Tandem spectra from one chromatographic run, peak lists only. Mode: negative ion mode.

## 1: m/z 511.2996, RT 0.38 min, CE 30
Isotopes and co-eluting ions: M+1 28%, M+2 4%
strong (>30%): 448.304
medium (5-30%): 74.023 197.072
weak (<5%): 197.050 304.216 493.293

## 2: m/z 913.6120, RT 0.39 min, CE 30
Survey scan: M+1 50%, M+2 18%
strong (>30%): 464.299
medium (5-30%): 74.023 448.305

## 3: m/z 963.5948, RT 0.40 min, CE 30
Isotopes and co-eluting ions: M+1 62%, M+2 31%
strong (>30%): 498.287
medium (5-30%): 514.281

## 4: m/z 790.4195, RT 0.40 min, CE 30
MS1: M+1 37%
strong (>30%): 448.304
medium (5-30%): 74.023
weak (<5%): 325.183

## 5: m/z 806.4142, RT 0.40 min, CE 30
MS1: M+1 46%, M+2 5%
strong (>30%): 464.299
medium (5-30%): 74.023

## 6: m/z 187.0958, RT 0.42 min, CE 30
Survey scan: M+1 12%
strong (>30%): 125.095 187.096
medium (5-30%): 97.064 107.048
weak (<5%): 79.956 123.079

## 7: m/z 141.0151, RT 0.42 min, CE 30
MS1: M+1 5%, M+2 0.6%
strong (>30%): 92.185

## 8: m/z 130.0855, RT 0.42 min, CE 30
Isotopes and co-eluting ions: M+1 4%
strong (>30%): 130.086
weak (<5%): 90.704

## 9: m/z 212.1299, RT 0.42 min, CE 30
strong (>30%): 141.000 146.096 148.111
medium (5-30%): 92.049 136.042 156.011

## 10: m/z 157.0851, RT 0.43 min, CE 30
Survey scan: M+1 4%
strong (>30%): 157.085
medium (5-30%): 93.052 96.975 97.003 111.080 113.059 113.095 113.924 114.028 139.075

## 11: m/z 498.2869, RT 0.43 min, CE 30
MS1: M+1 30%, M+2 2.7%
strong (>30%): 498.287
weak (<5%): 498.113 498.423 498.460 498.509

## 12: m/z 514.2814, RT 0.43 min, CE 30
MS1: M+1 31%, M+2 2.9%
strong (>30%): 514.282
weak (<5%): 514.097 514.426 514.462

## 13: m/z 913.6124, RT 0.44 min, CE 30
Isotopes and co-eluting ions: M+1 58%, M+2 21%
strong (>30%): 464.299
medium (5-30%): 74.023 448.305

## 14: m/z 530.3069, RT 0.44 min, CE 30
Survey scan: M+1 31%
strong (>30%): 448.304
medium (5-30%): 74.023 452.276 470.286 530.307

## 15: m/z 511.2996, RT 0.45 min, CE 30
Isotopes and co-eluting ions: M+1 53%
strong (>30%): 448.305
medium (5-30%): 74.023 197.170 197.193 284.074 304.210 491.299 493.297

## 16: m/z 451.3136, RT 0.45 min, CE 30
strong (>30%): 451.313
medium (5-30%): 74.023
weak (<5%): 75.026 76.027 389.313

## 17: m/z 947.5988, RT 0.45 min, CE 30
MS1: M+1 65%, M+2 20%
strong (>30%): 498.287

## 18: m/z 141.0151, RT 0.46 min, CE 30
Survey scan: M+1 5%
strong (>30%): 99.761

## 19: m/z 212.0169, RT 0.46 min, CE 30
strong (>30%): 92.049 141.000 146.096 148.111
medium (5-30%): 134.026 136.042 156.011

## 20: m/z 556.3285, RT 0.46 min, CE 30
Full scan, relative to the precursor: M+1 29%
strong (>30%): 556.328
weak (<5%): 139.077 139.091

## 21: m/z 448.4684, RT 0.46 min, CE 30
strong (>30%): 74.023
medium (5-30%): 112.073 404.314
weak (<5%): 112.083 386.305 402.297

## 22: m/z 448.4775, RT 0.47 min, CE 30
strong (>30%): 74.023
medium (5-30%): 112.073 402.299 404.315
weak (<5%): 112.083 386.304

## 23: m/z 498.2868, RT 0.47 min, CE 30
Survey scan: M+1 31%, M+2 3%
strong (>30%): 498.287
weak (<5%): 196.873 196.896

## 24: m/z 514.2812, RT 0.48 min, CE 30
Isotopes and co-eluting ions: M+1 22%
strong (>30%): 514.282
weak (<5%): 80.890 122.973 153.193 283.288 470.291 499.365

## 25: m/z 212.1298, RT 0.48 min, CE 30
strong (>30%): 92.049 141.000 146.096 148.111
medium (5-30%): 134.027 136.042 156.011

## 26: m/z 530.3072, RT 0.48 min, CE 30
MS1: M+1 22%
strong (>30%): 448.304
medium (5-30%): 74.023 470.286 530.303
weak (<5%): 197.209 404.316 452.275

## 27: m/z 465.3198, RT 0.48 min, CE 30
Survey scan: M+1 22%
strong (>30%): 465.317
medium (5-30%): 435.309 447.313
weak (<5%): 73.028 74.023 78.928 283.725 304.196 305.093

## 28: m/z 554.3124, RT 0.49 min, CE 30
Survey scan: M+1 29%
strong (>30%): 554.313
weak (<5%): 103.109 130.145 175.920 203.049 386.704

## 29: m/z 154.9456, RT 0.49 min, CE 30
strong (>30%): 154.946
medium (5-30%): 111.018

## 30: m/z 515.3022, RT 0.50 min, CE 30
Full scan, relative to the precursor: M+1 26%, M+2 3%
strong (>30%): 515.302
weak (<5%): 96.958 128.833

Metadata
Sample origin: Homo sapiens
Mass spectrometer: Thermo Q Exactive Plus Orbitrap
Preparation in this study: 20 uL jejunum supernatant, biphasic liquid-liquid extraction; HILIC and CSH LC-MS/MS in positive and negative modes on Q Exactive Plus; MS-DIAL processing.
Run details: time: time point 18; material: jejunum lumen supernatant; method: CSH, negative mode; factor: Time point 18
Dataset: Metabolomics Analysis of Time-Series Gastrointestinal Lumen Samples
